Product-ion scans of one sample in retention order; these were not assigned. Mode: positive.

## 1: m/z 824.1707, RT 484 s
184.0732 80
640.5949 555
641.6026 362
764.5888 834
765.5927 999

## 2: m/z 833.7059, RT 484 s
184.0721 165
185.0703 11
600.6128 10
618.6092 14
650.5334 22
650.5938 23
774.5685 40
774.6164 24
816.6558 12
833.7007 999

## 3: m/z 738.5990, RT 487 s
299.2033 35
369.3516 502
439.3095 38
439.3402 95
465.3448 81
465.3708 39
577.5140 130
579.5201 37
703.5646 56
738.6084 999

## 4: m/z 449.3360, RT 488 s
59.0631 801
264.0999 54
366.1693 85
390.7997 88
420.3156 137
428.7950 138
449.3360 999

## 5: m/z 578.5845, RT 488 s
109.0985 10
266.2800 148
266.2980 46
284.3001 35
312.3257 132
313.2763 42
518.4638 22
560.5706 198
576.6775 23
578.5819 999

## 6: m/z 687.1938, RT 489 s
221.0853 41
344.0060 34
356.0740 42
369.3390 53
369.3633 36
371.1084 43
430.0879 54
431.0881 81
432.0904 217
687.1971 999

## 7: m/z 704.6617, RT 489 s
59.0613 97
184.0690 999
185.0747 98
185.1058 87
335.2197 59
369.3488 400
370.3484 671
669.5595 83
686.5613 314
702.4066 170

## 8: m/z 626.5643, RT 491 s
313.2737 45
327.2894 283
339.2890 256
353.3055 54
591.5358 999
609.5559 53
626.5724 316

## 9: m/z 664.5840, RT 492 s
264.2666 111
337.2737 93
339.2903 156
365.3051 105
367.3194 96
628.6027 123
629.5450 999
646.6129 408
647.5627 156
664.5913 646

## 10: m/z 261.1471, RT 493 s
98.9760 999
99.9734 124
99.9814 201
140.0023 238
141.0028 303
141.0401 228
158.9922 193
159.0307 322
159.9961 129
219.1017 416

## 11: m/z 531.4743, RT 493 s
107.0512 165
149.0601 390
163.1110 179
167.0803 153
419.3249 121
419.3507 510
419.3755 181
475.4020 612
475.4208 458
531.4686 999

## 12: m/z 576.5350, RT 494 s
89.0556 14
107.0829 15
277.2108 72
277.2185 12
559.3802 85
559.4129 26
576.5305 999

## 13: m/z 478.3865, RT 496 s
88.1131 999
418.8225 73
427.3334 42
427.8273 401
478.3891 665

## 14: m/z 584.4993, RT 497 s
135.1226 47
161.1267 41
175.1469 65
225.0059 41
369.3519 999
501.2476 55
549.5585 95
584.4975 399

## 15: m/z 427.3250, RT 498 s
121.0989 17
136.9343 34
162.9438 181
180.9529 37
185.1192 59
264.2708 145
295.2034 27
315.2585 14
418.3197 240
427.3261 999

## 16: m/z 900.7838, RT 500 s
184.0711 51
293.2120 39
573.4892 79
603.4602 113
629.4744 160
829.7229 35
841.6031 307
865.6873 38
883.6943 75
900.7827 999

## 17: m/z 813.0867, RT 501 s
184.0717 116
264.2668 357
265.2711 41
614.6216 119
632.6342 465
633.6325 117
650.6393 50
794.6843 999
795.6827 356

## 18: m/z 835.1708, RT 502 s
614.6205 27
615.6271 20
632.6327 34
633.6360 31
652.6022 43
776.5891 80
795.5803 14
805.6339 47
833.0010 15
835.1703 999

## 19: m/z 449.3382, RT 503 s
59.0639 655
95.0839 35
410.3296 103
419.3083 71
419.3379 86
449.3417 999

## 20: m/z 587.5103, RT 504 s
59.0627 999
175.1430 59
264.2653 181
265.2575 109
265.2752 169
277.2119 223
314.2816 79
369.3539 43
570.3869 53
585.5851 54

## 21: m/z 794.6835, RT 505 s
184.0720 65
264.2669 101
495.3824 28
521.3727 20
577.5165 24
614.6107 25
614.6345 28
616.6317 24
632.6384 22
794.6818 999

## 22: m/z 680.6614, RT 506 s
59.0630 79
381.3042 99
383.3160 240
409.3351 39
463.3755 127
491.4073 321
519.4394 95
662.6427 76
663.4505 183
680.6530 999

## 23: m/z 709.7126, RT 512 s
88.1127 159
236.2440 38
370.3430 38
604.5929 263
622.5940 24
622.6239 37
709.7152 999

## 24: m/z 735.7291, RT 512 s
88.1123 206
184.0718 167
185.0732 35
339.2871 28
618.6154 38
630.6284 51
648.6387 39
718.5284 41
718.5833 27
735.7308 999

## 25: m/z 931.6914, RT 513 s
601.5160 18
602.5217 38
613.4807 21
614.4854 60
615.4968 24
616.4919 50
772.6161 63
878.7241 51
896.7389 149
931.7024 999

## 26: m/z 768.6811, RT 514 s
88.1134 165
184.0726 49
310.3107 79
361.2720 45
369.3559 23
579.5676 15
606.5507 17
627.5278 30
709.5082 25
768.6870 999

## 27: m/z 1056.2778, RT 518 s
266.9960 15
281.0497 32
341.0171 32
355.0673 109
371.1001 137
429.0852 63
445.1158 104
503.1026 16
1052.9194 11
1056.2655 999

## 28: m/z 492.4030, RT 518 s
102.1274 999
251.0469 76
307.1107 142
363.1712 482
391.2750 75
419.2292 167
419.2509 113
473.8108 55
475.2939 575
492.4041 588

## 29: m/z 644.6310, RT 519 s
252.2717 14
264.2690 105
266.3023 15
278.2828 123
282.2785 19
296.2934 36
614.6207 22
626.6188 72
626.6406 25
644.6262 999

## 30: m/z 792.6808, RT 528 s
88.1127 146
184.0761 97
205.1993 23
310.3141 135
369.3445 16
385.2623 44
493.4082 36
732.6191 33
792.6809 999

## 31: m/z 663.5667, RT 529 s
262.2505 82
263.2537 73
369.3552 96
495.2628 80
549.4600 40
551.3300 41
607.3875 58
645.5464 38
645.6376 611
663.5579 999

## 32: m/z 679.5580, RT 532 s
243.2139 57
293.2065 411
311.2120 58
311.2251 124
369.3498 999
370.3585 55
661.5635 104
661.6552 174
661.6785 132
679.5605 693

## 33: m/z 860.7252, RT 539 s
523.4698 152
547.4732 136
549.4839 75
561.4501 81
563.4635 167
589.4791 88
615.4894 131
825.6953 300
843.7122 96
860.7247 999

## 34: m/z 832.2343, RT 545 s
184.0707 19
221.0829 35
281.0500 60
341.0217 24
355.0686 217
415.0395 24
429.0888 26
503.1049 33
815.6785 21
832.2343 999

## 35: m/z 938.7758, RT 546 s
575.5016 131
577.5117 43
601.5170 169
621.4870 53
623.5011 93
647.4995 104
903.7388 999
938.7670 932

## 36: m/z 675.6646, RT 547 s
360.3506 183
640.6259 999
675.6614 162

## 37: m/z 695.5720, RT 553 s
135.1187 13
161.1287 16
247.2384 13
259.2385 12
273.2500 17
309.2388 45
327.2512 64
369.3496 249
580.5373 216
695.5812 999

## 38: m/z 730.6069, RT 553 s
147.1152 45
184.0676 56
369.3515 999
695.5786 165
730.6003 339

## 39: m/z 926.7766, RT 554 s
311.2414 60
563.5056 65
575.4877 74
589.5140 222
591.5250 75
609.4949 129
627.4683 128
653.4811 74
891.7423 999
926.7754 968

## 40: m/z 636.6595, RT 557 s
268.2988 153
286.3099 29
296.3346 12
368.3878 58
618.6484 256
634.6342 14
636.6630 999

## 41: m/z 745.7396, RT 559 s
88.1129 213
184.0706 61
383.3625 53
467.4055 85
545.4602 66
573.4931 48
575.4809 67
604.5345 58
687.5582 999
745.7477 209

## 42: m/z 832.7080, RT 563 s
184.0734 42
521.4532 523
549.4857 63
575.4942 74
601.5087 38
603.5337 38
773.4962 30
815.6589 67
815.6879 54
832.7089 999

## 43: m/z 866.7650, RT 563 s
549.4843 469
551.5009 935
567.4915 187
575.5006 999
577.5156 429
579.5342 184
593.5050 191
603.5470 199
831.7521 172
849.7529 212

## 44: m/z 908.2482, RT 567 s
221.0828 25
341.0183 26
355.0709 48
357.0692 39
429.0842 62
430.0856 28
431.0837 58
597.5004 27
891.7134 24
908.2548 999

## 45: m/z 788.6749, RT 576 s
184.0729 111
515.4091 29
521.4545 17
523.4730 21
549.4839 246
551.5007 17
575.5007 15
577.5142 25
771.6453 17
788.6648 999

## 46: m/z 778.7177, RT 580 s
479.4047 392
481.4207 999
493.4259 282
507.4383 433
519.4385 628
533.4553 310
535.4662 303
547.4700 239
561.4808 643
743.6168 501

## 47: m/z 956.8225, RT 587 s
88.1128 58
847.6660 49
871.6790 44
874.6898 285
879.7379 24
898.6765 30
921.7072 26
921.7817 47
939.7920 23
956.8147 999

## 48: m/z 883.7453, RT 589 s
586.4854 11
588.5338 11
589.5010 12
782.5547 16
782.5760 14
798.6628 150
866.6938 16
866.7358 45
873.6952 56
883.7410 999

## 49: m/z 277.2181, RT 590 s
83.0542 185
98.9754 996
125.0984 142
157.0195 745
158.0103 128
217.0337 224
217.0750 486
221.1233 226
235.1734 748
277.2169 999

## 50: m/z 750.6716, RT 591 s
88.1133 184
369.3496 15
493.4107 39
494.4145 32
578.5274 19
715.5969 10
733.5903 11
750.6755 999

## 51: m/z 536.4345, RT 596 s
147.0637 35
269.2326 42
281.0463 148
281.0673 37
326.9601 29
341.0201 44
444.3756 186
476.2953 35
503.1021 57
536.4373 999

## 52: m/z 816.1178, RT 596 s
184.0722 661
184.0998 85
185.0759 85
337.3095 115
551.5082 369
577.5125 999

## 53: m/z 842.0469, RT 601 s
88.1068 370
88.1152 999
89.1150 764
184.0747 375
521.4634 654
552.4943 168
599.4904 877
599.6978 351
823.7034 617

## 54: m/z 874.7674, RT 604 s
574.4921 39
575.4943 90
576.5039 138
577.5080 148
578.5139 38
600.5016 80
601.5094 91
603.5244 47
857.7408 159
874.7721 999

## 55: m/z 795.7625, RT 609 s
495.4388 390
496.4441 635
521.4562 513
522.4585 999
523.4702 302
524.4742 548
549.4871 269
550.4890 708
552.5042 274
578.5192 379

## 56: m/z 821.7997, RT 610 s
521.4548 233
522.4585 392
523.4700 618
524.4729 911
547.4698 617
548.4731 999
549.4853 203
550.4893 412
575.5011 466
576.5046 888

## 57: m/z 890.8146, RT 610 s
88.1125 146
575.5023 20
577.5165 121
579.5319 128
586.5873 10
603.5316 34
605.5444 9
617.5097 11
873.7452 43
890.8060 999

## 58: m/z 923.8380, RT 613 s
576.5043 251
601.5175 543
602.5211 999
604.5373 194
623.5008 186
624.5050 420
625.5180 202
626.5203 454
650.5190 279
906.7596 763

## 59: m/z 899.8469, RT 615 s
576.5060 131
599.5015 626
600.5051 902
601.5168 700
602.5197 984
603.5346 192
604.5356 346
626.5216 137
864.7498 159
882.7595 999

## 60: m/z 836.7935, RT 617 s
536.4722 232
537.4825 653
538.4880 621
539.4921 646
562.4886 611
563.4948 999
564.5032 175
565.5081 199
576.5037 516
577.5084 778

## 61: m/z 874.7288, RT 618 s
574.4894 70
575.4998 999
576.5050 119
577.5143 860
578.5214 113
579.5222 120
600.5045 126
601.5147 974
603.5306 307
857.7530 343

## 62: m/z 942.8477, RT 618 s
88.1128 138
100.1131 6
575.5009 19
577.5166 11
601.5149 20
631.5670 8
939.8161 9
942.8405 999

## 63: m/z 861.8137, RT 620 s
561.4866 381
562.4890 726
563.5011 505
564.5048 999
576.5029 531
587.5011 294
588.5055 677
601.5178 290
602.5218 682
844.7461 323

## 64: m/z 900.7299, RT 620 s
577.5143 167
578.5200 296
579.5239 292
599.4988 77
600.5048 108
601.5159 999
603.5305 588
626.5175 132
627.5244 208
883.7662 382

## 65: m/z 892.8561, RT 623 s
88.1135 999
549.4940 90
576.5045 92
577.5250 164
579.5350 108
605.5493 99
827.6682 103
857.6937 144
875.7591 135
875.8486 108

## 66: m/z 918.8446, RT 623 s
88.1139 269
612.8852 30
613.8903 378
614.8927 226
918.8448 999

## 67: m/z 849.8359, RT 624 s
549.4864 344
550.4894 531
551.5012 503
552.5043 716
575.5010 690
576.5048 999
577.5170 229
578.5194 413
604.5370 204
832.7448 90

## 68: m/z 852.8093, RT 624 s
551.4960 250
552.5026 442
553.5043 528
554.5127 323
555.5153 192
576.5051 228
577.5078 607
578.5126 999
579.5180 781
580.5256 150

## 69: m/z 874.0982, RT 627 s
551.5016 43
573.4852 53
575.5001 882
577.5165 854
601.5159 999
603.5304 103
857.7532 170

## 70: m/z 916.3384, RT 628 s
610.8708 49
611.8777 491
612.8847 442
613.8898 178
614.8925 21
916.3372 999

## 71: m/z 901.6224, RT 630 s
577.5177 246
578.5202 405
600.5051 369
601.5173 563
602.5206 999
603.5328 432
604.5358 805
627.5338 245
628.5365 531
884.7750 689

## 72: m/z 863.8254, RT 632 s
563.5002 547
564.5054 971
565.5158 339
566.5197 586
576.5038 485
577.5174 270
578.5210 554
589.5165 468
590.5198 999
604.5361 380

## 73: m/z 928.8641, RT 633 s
578.5203 478
579.5252 403
604.5322 220
605.5388 248
627.5257 253
628.5342 438
629.5399 661
654.5519 373
655.5558 512
911.7928 999

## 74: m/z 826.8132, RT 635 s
523.4706 55
524.4750 137
525.4757 156
551.4996 291
552.5042 901
553.5078 999
580.5350 93
581.5402 134

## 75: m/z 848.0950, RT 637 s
565.5143 999
574.4897 101
575.5135 403
576.4926 404
577.5317 101
689.5710 221

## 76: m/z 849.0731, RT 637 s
549.4830 718
551.5004 519
566.5170 136
575.5039 999
577.5177 482
592.5443 89
603.5336 260
831.7308 59

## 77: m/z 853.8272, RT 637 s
524.4700 54
551.4921 164
552.5015 434
553.5071 583
554.5103 436
577.5203 57
578.5192 440
579.5213 999
580.5269 906
608.5615 78

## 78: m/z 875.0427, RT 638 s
575.5018 985
577.5162 865
601.5151 999
603.5334 89
857.7477 98

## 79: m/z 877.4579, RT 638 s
575.5019 258
576.5052 375
577.5158 877
578.5192 999
579.5323 227
580.5353 341
603.5316 699
604.5354 863
606.5497 66
860.7769 129

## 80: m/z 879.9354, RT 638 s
576.5052 108
577.5115 347
578.5190 723
579.5242 999
580.5287 862
581.5364 184
582.5418 152
604.5361 377
605.5402 734
606.5435 690

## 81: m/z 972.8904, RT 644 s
88.1131 102
100.1127 17
599.5425 16
603.5312 12
604.5511 12
933.7844 100
933.8148 42
954.9547 20
955.8204 34
972.8856 999

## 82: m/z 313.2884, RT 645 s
91.0555 782
95.0888 49
133.1057 64
147.1141 45
149.0217 999
161.1408 48
205.0856 258
217.1948 88
239.0697 46
313.2885 842

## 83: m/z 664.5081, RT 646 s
102.1275 79
179.1873 126
367.3366 80
369.3510 999
496.2633 186
604.5709 51
608.4049 52
629.5185 512
629.5646 79
647.5565 131

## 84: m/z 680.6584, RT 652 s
369.3502 153
383.3666 999

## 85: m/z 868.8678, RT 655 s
579.5326 309
580.5364 929
581.5394 999

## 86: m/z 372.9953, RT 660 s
81.0719 909
148.1178 410
152.1481 831
191.1659 465
220.2176 999
271.9280 555

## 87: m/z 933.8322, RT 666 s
575.5042 285
576.5054 462
603.5352 323
604.5380 669
632.5676 656
633.5789 515
634.5854 999
635.5980 363
636.5997 780
660.5998 697

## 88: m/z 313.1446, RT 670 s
91.0547 786
149.0217 999
205.0862 250
313.1434 369

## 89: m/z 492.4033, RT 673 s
102.1285 999
363.1725 93
419.2320 58
475.2966 130
492.4018 427

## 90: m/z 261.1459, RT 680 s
98.9757 999
98.9877 202
99.9812 306
140.0012 265
140.9611 147
141.0049 175
158.9961 226
159.0334 256
159.9971 268
160.0381 432

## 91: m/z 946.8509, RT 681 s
369.3466 149
577.5181 212
647.5833 550
648.5775 556
649.5855 999
650.6086 89
661.5962 86
673.5968 94
673.6246 314
701.6591 95

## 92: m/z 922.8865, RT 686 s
523.4729 36
537.4887 30
551.5024 137
579.5316 33
621.5809 75
635.5933 29
649.6124 323
663.6302 36
677.6470 56
922.8734 999

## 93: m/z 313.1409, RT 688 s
91.0538 994
105.0277 61
149.0224 999
205.0869 332
269.0361 61
313.1421 356

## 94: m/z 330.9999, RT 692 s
91.0545 256
98.9844 974
149.0236 319
150.0282 273
174.9930 232
176.9887 282
252.9988 363
254.9942 211
314.1490 387
331.0038 999

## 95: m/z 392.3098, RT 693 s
149.0226 999
150.0261 508
167.0331 119
168.0366 61
280.1606 66

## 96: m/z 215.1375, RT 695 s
69.9616 74
71.9418 81
89.0372 160
113.9503 999
131.0816 199
131.9624 152
154.9765 776
156.0832 88
173.1284 596
174.0048 94

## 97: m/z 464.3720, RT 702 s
74.0983 624
88.1130 102
223.0644 70
341.0173 161
343.0124 456
429.0884 185
431.0867 512
447.1162 779
447.4897 373
464.3720 999

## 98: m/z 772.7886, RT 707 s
184.0719 43
279.2313 33
298.2735 32
475.5225 371
492.5478 54
571.6147 48
755.7612 793
772.7911 999

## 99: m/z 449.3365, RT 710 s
59.0627 999
320.1347 84
345.0126 98
348.1791 66
350.3432 88
366.2222 68
367.1494 135
389.1138 70
414.2829 72
414.3248 60

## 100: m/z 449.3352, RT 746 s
59.0634 999
350.3384 61
365.1935 47
366.2469 63
367.1584 55
368.3422 63
405.0183 45
414.2900 58
414.3247 58
431.0983 51

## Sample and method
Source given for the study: Homo sapiens
Data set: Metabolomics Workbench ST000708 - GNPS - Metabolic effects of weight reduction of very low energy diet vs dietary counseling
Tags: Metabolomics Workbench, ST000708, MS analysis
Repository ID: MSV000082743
